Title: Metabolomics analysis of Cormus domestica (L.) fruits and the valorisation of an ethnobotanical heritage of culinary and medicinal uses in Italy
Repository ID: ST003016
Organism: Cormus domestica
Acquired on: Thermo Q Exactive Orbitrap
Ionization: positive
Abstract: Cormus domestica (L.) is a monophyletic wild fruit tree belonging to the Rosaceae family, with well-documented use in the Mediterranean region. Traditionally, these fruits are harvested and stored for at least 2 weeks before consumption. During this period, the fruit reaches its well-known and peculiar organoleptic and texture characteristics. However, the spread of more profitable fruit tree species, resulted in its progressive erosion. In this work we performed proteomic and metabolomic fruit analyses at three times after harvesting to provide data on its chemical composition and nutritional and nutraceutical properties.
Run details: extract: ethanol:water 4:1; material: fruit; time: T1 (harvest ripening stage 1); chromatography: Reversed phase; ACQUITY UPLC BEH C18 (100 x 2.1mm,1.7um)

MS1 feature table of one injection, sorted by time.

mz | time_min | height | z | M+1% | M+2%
373.183 | 4.48 | 2.1e6 | 1 | 15 | -
228.159 | 4.48 | 1.3e6 | - | - | -
225.109 | 4.49 | 1.4e6 | - | - | -
351.105 | 4.49 | 5.5e6 | 1 | 16 | -
346.149 | 4.49 | 2.7e6 | 1 | 18 | -
293.136 | 4.49 | 1.2e6 | - | - | -
211.094 | 4.50 | 6.5e6 | 1 | 11 | -
403.157 | 4.50 | 2.5e6 | 1 | 15 | -
341.157 | 4.50 | 1.8e6 | 1 | 15 | -
281.099 | 4.50 | 2.4e6 | 1 | 15 | -
155.106 | 4.50 | 1.9e6 | - | - | -
435.183 | 4.52 | 1.4e6 | 1 | 24 | -
281.136 | 4.52 | 1.1e6 | - | - | -
367.136 | 4.53 | 1.4e6 | 1 | 20 | -
389.178 | 4.53 | 3.1e6 | 1 | 18 | -
183.062 | 4.53 | 2.0e6 | - | - | -
123.044 | 4.53 | 1.5e6 | - | - | -
264.196 | 4.54 | 5.3e6 | 1 | 16 | -
291.120 | 4.54 | 2.2e6 | 1 | 17 | -
143.034 | 4.54 | 1.8e6 | - | - | -
337.091 | 4.55 | 3.2e6 | 1 | 18 | -
193.049 | 4.55 | 3.0e6 | 1 | 11 | -
233.042 | 4.55 | 2.3e6 | 1 | 13 | -
359.073 | 4.55 | 2.0e6 | 1 | 16 | -
163.039 | 4.55 | 1.9e6 | - | - | -
228.086 | 4.55 | 1.5e6 | - | - | -
255.120 | 4.55 | 2.0e6 | 1 | 12 | -
185.115 | 4.55 | 1.9e6 | - | - | -
287.089 | 4.55 | 1.2e6 | - | - | -
127.112 | 4.55 | 1.1e6 | - | - | -
521.220 | 4.56 | 3.6e6 | 1 | 26 | -
294.191 | 4.56 | 2.8e6 | 1 | 14 | -
197.117 | 4.56 | 1.0e6 | - | - | -
143.034 | 4.56 | 1.8e6 | - | - | -
314.159 | 4.56 | 1.4e6 | - | - | -
261.112 | 4.57 | 6.2e6 | 1 | 17 | -
319.115 | 4.57 | 3.3e6 | 1 | 17 | -
217.122 | 4.57 | 1.1e6 | - | - | -
211.130 | 4.57 | 3.8e6 | 1 | 11 | -
362.241 | 4.57 | 3.2e6 | 1 | 20 | -
153.127 | 4.57 | 2.8e6 | 1 | 10 | -
278.160 | 4.57 | 2.8e6 | 1 | 11 | -
306.191 | 4.58 | 3.6e6 | 1 | 15 | -
340.259 | 4.58 | 1.2e6 | 1 | 20 | -
134.996 | 4.59 | 5.0e6 | - | - | -
187.133 | 4.59 | 2.7e6 | 1 | 11 | -
143.034 | 4.59 | 1.8e6 | - | - | -
207.099 | 4.60 | 4.8e6 | 1 | 13 | -
185.117 | 4.60 | 1.8e6 | 1 | 13 | -
285.131 | 4.61 | 1.6e6 | - | - | -
227.089 | 4.61 | 1.2e6 | - | - | -
279.121 | 4.61 | 2.9e6 | 1 | 14 | -
297.131 | 4.61 | 2.3e6 | 1 | 15 | -
277.104 | 4.62 | 1.5e6 | - | - | -
341.157 | 4.62 | 1.0e6 | - | - | -
269.136 | 4.63 | 1.0e7 | 1 | 12 | -
295.115 | 4.63 | 5.7e6 | 1 | 15 | -
146.154 | 4.63 | 6.7e6 | 1 | 8 | -
123.117 | 4.63 | 6.5e6 | - | - | -
407.262 | 4.63 | 1.8e6 | 1 | 20 | -
290.160 | 4.63 | 1.5e6 | - | - | -
318.191 | 4.63 | 1.2e6 | - | - | -
128.143 | 4.63 | 1.0e6 | - | - | -
375.126 | 4.64 | 7.3e6 | 1 | 16 | -
215.125 | 4.64 | 4.8e6 | 1 | 9 | -
177.112 | 4.64 | 3.9e6 | 1 | 10 | -
169.122 | 4.64 | 2.8e6 | - | - | -
159.101 | 4.64 | 6.0e6 | 1 | 9 | -
370.170 | 4.64 | 3.6e6 | 1 | 15 | -
281.099 | 4.64 | 1.1e6 | - | - | -
335.133 | 4.65 | 1.8e6 | 1 | 15 | -
225.148 | 4.65 | 1.7e6 | - | - | -
135.117 | 4.65 | 1.4e6 | - | - | -
163.111 | 4.65 | 1.2e6 | - | - | -
329.157 | 4.66 | 7.5e6 | 1 | 15 | -
387.201 | 4.66 | 5.4e6 | 1 | 20 | -
183.065 | 4.66 | 4.2e6 | 1 | 10 | -
149.096 | 4.66 | 1.6e6 | - | - | -
394.231 | 4.66 | 1.2e6 | - | - | -
469.168 | 4.67 | 5.2e6 | 1 | 22 | -
388.254 | 4.67 | 3.7e6 | 1 | 15 | -
541.225 | 4.67 | 2.8e6 | 1 | 29 | -
464.212 | 4.67 | 2.8e6 | 1 | 21 | -
121.101 | 4.67 | 1.4e6 | - | - | -
393.209 | 4.67 | 5.2e6 | 1 | 17 | -
294.191 | 4.67 | 4.1e6 | 1 | 14 | -
278.160 | 4.67 | 2.7e6 | 1 | 10 | -
287.089 | 4.67 | 1.3e6 | - | - | -
371.227 | 4.67 | 1.2e6 | - | - | -
402.233 | 4.67 | 1.2e6 | - | - | -
519.242 | 4.67 | 1.1e6 | 1 | 28 | -
181.122 | 4.67 | 1.1e6 | - | - | -
306.191 | 4.68 | 3.0e6 | 1 | 15 | -
407.188 | 4.68 | 1.9e6 | 1 | 14 | -
421.168 | 4.68 | 1.2e6 | 1 | 20 | -
127.075 | 4.69 | 1.2e6 | - | - | -
416.212 | 4.69 | 1.0e6 | - | - | -
209.153 | 4.69 | 1.4e6 | - | - | -
356.254 | 4.69 | 1.3e6 | 1 | 26 | -
251.089 | 4.70 | 5.3e6 | 1 | 12 | -
193.050 | 4.70 | 4.0e6 | 1 | 11 | -
377.084 | 4.70 | 3.4e6 | 1 | 17 | -
378.236 | 4.70 | 2.7e6 | - | - | -
410.262 | 4.70 | 2.2e6 | 1 | 21 | -
274.165 | 4.70 | 1.7e6 | - | - | -
355.102 | 4.70 | 1.4e6 | 1 | 18 | -
453.118 | 4.70 | 1.0e6 | 1 | 32 | -
245.186 | 4.70 | 7.0e6 | 1 | 13 | -
211.130 | 4.71 | 3.9e6 | 1 | 11 | -
153.127 | 4.71 | 2.5e6 | 1 | 13 | -
249.109 | 4.71 | 5.6e6 | 1 | 13 | -
272.185 | 4.71 | 1.7e6 | 1 | 16 | -
244.154 | 4.72 | 1.6e6 | - | - | -
272.149 | 4.72 | 1.5e6 | - | - | -
325.139 | 4.72 | 1.2e6 | - | - | -
277.104 | 4.73 | 3.6e6 | 1 | 15 | -
300.180 | 4.73 | 1.3e6 | - | - | -
471.183 | 4.74 | 7.2e6 | 1 | 23 | 4
287.149 | 4.74 | 2.4e6 | 1 | 18 | -
221.114 | 4.74 | 1.7e6 | - | - | -
285.131 | 4.74 | 1.8e6 | 1 | 11 | -
263.089 | 4.74 | 1.2e6 | - | - | -
213.109 | 4.75 | 2.6e6 | 1 | 10 | -
411.198 | 4.75 | 1.9e6 | 1 | 18 | -
389.217 | 4.75 | 1.4e6 | 1 | 21 | -
353.157 | 4.77 | 2.8e6 | 1 | 18 | -
237.109 | 4.77 | 1.9e6 | 1 | 15 | -
373.183 | 4.77 | 1.4e6 | 1 | 17 | -
227.089 | 4.77 | 1.3e6 | - | - | -
469.131 | 4.78 | 3.0e6 | 1 | 19 | -
229.104 | 4.78 | 1.3e6 | - | - | -
173.078 | 4.78 | 1.2e6 | - | - | -
221.078 | 4.78 | 1.0e6 | - | - | -
185.042 | 4.78 | 7.4e6 | - | - | -
171.979 | 4.78 | 1.1e6 | - | - | -
235.094 | 4.79 | 2.3e6 | 1 | 12 | -
259.071 | 4.79 | 1.7e6 | - | - | -
129.052 | 4.80 | 5.2e6 | - | - | -
288.180 | 4.80 | 1.1e6 | - | - | -
265.104 | 4.81 | 3.6e6 | 1 | 13 | -
253.141 | 4.81 | 1.1e6 | - | - | -
181.083 | 4.81 | 2.2e6 | 1 | 8 | -
232.154 | 4.82 | 1.1e6 | - | - | -
209.078 | 4.82 | 8.7e6 | 1 | 9 | -
269.136 | 4.82 | 4.8e6 | 1 | 12 | -
191.068 | 4.82 | 4.7e6 | 1 | 9 | -
306.191 | 4.82 | 3.0e6 | 1 | 18 | -
278.160 | 4.82 | 2.6e6 | - | - | -
109.065 | 4.82 | 2.5e6 | 1 | 8 | -
452.359 | 4.82 | 1.1e6 | 1 | 23 | -
204.123 | 4.82 | 1.1e6 | - | - | -
277.104 | 4.83 | 3.2e6 | 1 | 15 | -
300.180 | 4.83 | 1.2e6 | - | - | -
475.178 | 4.83 | 1.1e6 | 1 | 22 | -
173.057 | 4.83 | 1.1e6 | - | - | -
345.115 | 4.84 | 3.9e6 | 1 | 15 | -
231.050 | 4.84 | 1.5e6 | - | - | -
340.160 | 4.85 | 3.2e6 | 1 | 10 | -
293.136 | 4.85 | 1.4e6 | - | - | -
252.086 | 4.85 | 1.5e6 | - | - | -
227.089 | 4.86 | 1.2e6 | - | - | -
207.099 | 4.87 | 7.2e6 | 1 | 9 | -
167.106 | 4.87 | 3.2e6 | 1 | 12 | -
279.120 | 4.87 | 2.6e6 | 1 | 15 | -
125.096 | 4.87 | 2.4e6 | - | - | -
230.175 | 4.87 | 2.2e6 | 1 | 13 | -
167.070 | 4.87 | 9.9e5 | - | - | -
221.078 | 4.88 | 8.0e6 | 1 | 11 | -
139.075 | 4.88 | 5.1e6 | 1 | 9 | -
211.133 | 4.88 | 4.6e6 | 1 | 12 | -
274.201 | 4.88 | 3.9e6 | 1 | 15 | -
111.080 | 4.88 | 3.2e6 | - | - | -
244.154 | 4.88 | 3.0e6 | 1 | 11 | -
246.170 | 4.88 | 2.5e6 | 1 | 14 | -
297.131 | 4.88 | 1.9e6 | 1 | 13 | -
409.110 | 4.88 | 1.7e6 | 1 | 20 | -
185.117 | 4.88 | 1.7e6 | - | - | -
193.086 | 4.88 | 1.3e6 | - | - | -
383.133 | 4.88 | 1.3e6 | 1 | 20 | -
163.039 | 4.88 | 1.3e6 | - | - | -
404.155 | 4.88 | 1.2e6 | - | - | -
405.115 | 4.88 | 1.2e6 | 1 | 19 | -
229.143 | 4.88 | 1.1e6 | - | - | -
147.117 | 4.88 | 1.1e6 | - | - | -
229.086 | 4.89 | 1.4e6 | 1 | 18 | -
223.094 | 4.89 | 3.4e6 | 1 | 12 | -
285.131 | 4.89 | 2.9e6 | 1 | 15 | -
305.065 | 4.89 | 1.3e6 | 1 | 16 | -
411.199 | 4.90 | 1.0e6 | - | - | -
249.109 | 4.90 | 4.0e6 | 1 | 12 | -
239.089 | 4.90 | 2.8e6 | - | - | -
116.107 | 4.90 | 1.2e6 | - | - | -
211.094 | 4.91 | 2.3e6 | - | - | -
253.104 | 4.91 | 2.2e6 | 1 | 12 | -
253.141 | 4.92 | 3.0e6 | 1 | 13 | -
251.089 | 4.93 | 6.3e6 | 1 | 12 | -
432.280 | 4.93 | 3.5e6 | 1 | 19 | -
246.133 | 4.93 | 2.4e6 | 1 | 13 | -
229.107 | 4.93 | 1.9e6 | - | - | -
235.094 | 4.93 | 1.5e6 | - | - | -
